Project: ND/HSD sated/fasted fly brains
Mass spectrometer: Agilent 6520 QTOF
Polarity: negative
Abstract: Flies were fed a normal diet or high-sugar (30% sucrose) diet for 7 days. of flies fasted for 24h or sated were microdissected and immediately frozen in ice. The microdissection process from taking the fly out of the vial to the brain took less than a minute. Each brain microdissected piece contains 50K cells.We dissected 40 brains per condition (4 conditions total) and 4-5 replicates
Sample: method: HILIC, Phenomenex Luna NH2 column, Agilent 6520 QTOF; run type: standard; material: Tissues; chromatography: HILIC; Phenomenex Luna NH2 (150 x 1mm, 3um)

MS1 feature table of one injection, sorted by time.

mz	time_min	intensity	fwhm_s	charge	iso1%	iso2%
339.075	24.13	1.5e3	17	-	-	-
290.969	24.13	1.5e3	6	-	-	-
485.528	24.13	1.2e3	13	-	-	-
474.524	24.13	1.2e3	16	-	-	-
531.028	24.13	1.1e3	14	2	58	-
798.089	24.13	1.1e3	20	-	-	-
479.070	24.13	9.9e2	9	-	-	-
320.025	24.13	9.8e2	11	-	-	-
968.015	24.13	9.2e2	24	-	-	-
234.696	24.13	9.0e2	8	-	-	-
524.008	24.13	8.5e2	13	-	-	-
411.550	24.13	8.4e2	13	-	-	-
816.094	24.13	8.1e2	9	-	-	-
628.492	24.13	7.9e2	6	-	-	-
724.092	24.13	7.2e2	17	-	-	-
599.497	24.13	7.0e2	14	-	-	-
192.986	24.13	6.8e2	11	-	-	-
394.552	24.13	6.6e2	6	-	-	-
609.024	24.13	6.6e2	16	-	-	-
399.522	24.13	6.0e2	6	-	-	-
406.538	24.15	1.7e3	15	-	-	-
906.040	24.15	1.5e3	16	1	46	60
407.042	24.15	1.5e3	14	-	-	-
884.031	24.15	1.5e3	15	-	-	-
339.080	24.15	1.3e3	10	-	-	-
1084.003	24.15	1.1e3	16	1	57	-
175.957	24.15	1.1e3	14	-	-	-
581.966	24.15	1.1e3	12	-	-	-
894.079	24.15	9.2e2	14	-	-	-
425.034	24.15	8.7e2	7	-	-	-
208.063	24.15	8.7e2	9	-	-	-
454.034	24.15	8.3e2	9	2	64	-
972.056	24.15	8.1e2	15	-	-	-
419.049	24.15	7.7e2	11	-	-	-
467.981	24.15	7.7e2	7	-	-	-
152.932	24.15	7.4e2	8	-	-	-
571.483	24.15	6.8e2	13	-	-	-
686.138	24.15	6.8e2	9	-	-	-
836.057	24.15	6.8e2	24	-	-	-
990.049	24.15	6.8e2	18	-	-	-
815.088	24.15	6.0e2	6	-	-	-
78.960	24.16	1.6e3	12	-	-	-
868.062	24.16	1.6e3	16	-	-	-
352.913	24.16	1.4e3	12	-	-	-
575.086	24.16	1.4e3	14	-	-	-
462.038	24.16	1.4e3	8	-	-	-
1065.999	24.16	1.2e3	15	1	59	-
494.529	24.16	1.2e3	20	-	-	-
254.945	24.16	9.7e2	13	-	-	-
479.062	24.16	9.2e2	11	-	-	-
533.519	24.16	8.3e2	14	-	-	-
411.559	24.16	8.1e2	12	-	-	-
637.486	24.16	7.9e2	19	-	-	-
150.939	24.16	7.0e2	11	-	-	-
667.471	24.16	6.4e2	12	-	-	-
631.048	24.16	6.3e2	16	-	-	-
505.985	24.16	6.2e2	24	-	-	-
589.993	24.18	1.4e3	17	2	53	-
849.082	24.18	1.2e3	17	-	-	-
827.095	24.18	1.1e3	12	1	43	-
290.965	24.18	1.1e3	21	-	-	-
373.552	24.18	9.8e2	14	-	-	-
1102.015	24.18	8.1e2	19	-	-	-
328.046	24.18	7.8e2	8	-	-	-
330.998	24.18	7.6e2	6	-	-	-
1042.054	24.18	7.1e2	8	-	-	-
1035.003	24.18	6.7e2	9	-	-	-
393.541	24.18	6.2e2	29	-	-	-
472.719	24.18	5.6e2	12	-	-	-
890.066	24.20	1.2e3	19	-	-	-
548.507	24.20	1.1e3	20	2	84	-
984.008	24.20	1.1e3	22	-	-	-
988.021	24.20	9.3e2	15	1	66	-
511.714	24.20	7.9e2	9	-	-	-
492.524	24.20	7.8e2	11	-	-	-
316.973	24.20	7.7e2	12	-	-	-
1026.037	24.20	6.8e2	20	-	-	-
598.500	24.21	1.4e3	16	-	-	-
730.152	24.21	8.8e2	17	-	-	-
317.512	24.21	8.6e2	5	-	-	-
628.482	24.21	8.3e2	8	2	75	-
402.026	24.21	6.8e2	8	-	-	-
193.051	24.21	6.2e2	21	-	-	-
408.874	24.21	6.2e2	7	-	-	-
824.109	24.21	6.2e2	16	-	-	-
390.515	24.21	6.1e2	10	-	-	-
676.971	24.21	6.0e2	12	-	-	-
541.014	24.21	5.7e2	12	-	-	-
501.526	24.23	1.5e3	10	-	-	-
402.547	24.23	1.3e3	13	-	-	-
390.866	24.23	1.3e3	12	-	-	-
500.510	24.23	1.0e3	17	2	68	-
114.927	24.23	9.9e2	30	-	-	-
580.988	24.23	9.2e2	8	-	-	-
587.493	24.23	8.8e2	13	-	-	-
568.512	24.23	7.6e2	7	-	-	-
285.100	24.23	7.4e2	14	-	-	-
176.940	24.23	6.2e2	10	-	-	-
236.913	24.23	6.0e2	8	-	-	-
579.506	24.23	5.9e2	11	-	-	-
